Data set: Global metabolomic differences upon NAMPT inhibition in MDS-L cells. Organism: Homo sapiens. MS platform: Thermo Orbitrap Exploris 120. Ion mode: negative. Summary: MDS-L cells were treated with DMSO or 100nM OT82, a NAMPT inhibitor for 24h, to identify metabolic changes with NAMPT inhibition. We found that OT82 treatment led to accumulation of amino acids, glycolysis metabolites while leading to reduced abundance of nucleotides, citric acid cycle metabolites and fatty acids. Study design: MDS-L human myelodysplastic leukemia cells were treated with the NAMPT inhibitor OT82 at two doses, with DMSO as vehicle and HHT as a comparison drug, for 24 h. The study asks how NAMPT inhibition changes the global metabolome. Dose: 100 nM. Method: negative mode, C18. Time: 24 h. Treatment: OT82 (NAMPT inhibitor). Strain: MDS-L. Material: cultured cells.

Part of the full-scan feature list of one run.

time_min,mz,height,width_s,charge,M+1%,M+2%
0.57,610.799,7.5e4,2,-,-,-
0.58,512.823,2.6e5,4,-,-,-
0.58,269.436,1.3e5,4,-,-,-
0.58,146.035,8.1e4,6,-,-,-
0.58,388.945,2.1e5,3,-,-,-
0.58,85.004,1.5e5,5,-,-,-
0.58,366.847,1.1e5,2,-,-,-
0.58,388.013,6.3e4,1,-,-,-
0.59,135.895,3.6e5,4,-,-,-
0.59,128.035,3.1e5,4,-,-,-
0.59,339.992,3.0e5,4,-,-,-
0.59,709.122,2.7e5,4,1,37,-
0.59,414.846,2.2e5,3,-,-,-
0.59,166.975,2.2e5,4,-,-,-
0.59,210.028,1.5e5,5,-,-,-
0.59,308.978,1.4e5,4,-,-,-
0.59,402.063,1.3e5,2,-,-,-
0.59,152.986,1.1e5,3,-,-,-
0.59,229.012,8.1e4,2,-,-,-
0.59,552.953,7.3e4,2,-,-,-
0.59,364.944,4.0e5,4,-,-,-
0.59,306.077,3.6e5,2,-,-,-
0.59,330.879,2.4e5,2,-,-,-
0.59,142.975,1.5e5,3,-,-,-
0.59,269.987,1.1e5,2,-,-,-
0.60,454.976,3.9e5,4,-,-,-
0.60,145.014,2.6e5,2,-,-,-
0.60,98.967,2.6e5,2,-,-,-
0.60,402.011,2.4e5,4,-,-,-
0.60,321.066,2.4e5,4,-,-,-
0.60,534.943,2.3e5,3,-,-,-
0.60,436.966,2.0e5,3,-,-,-
0.60,176.045,2.0e5,3,-,-,-
0.60,428.856,1.9e5,3,-,-,-
0.60,156.030,1.8e5,3,-,-,-
0.60,203.056,1.5e5,3,-,-,-
0.60,288.778,2.8e5,4,3,39,-
0.60,417.021,2.6e5,4,-,-,-
0.60,177.940,2.4e5,4,-,-,-
0.60,284.978,2.1e5,3,-,-,-
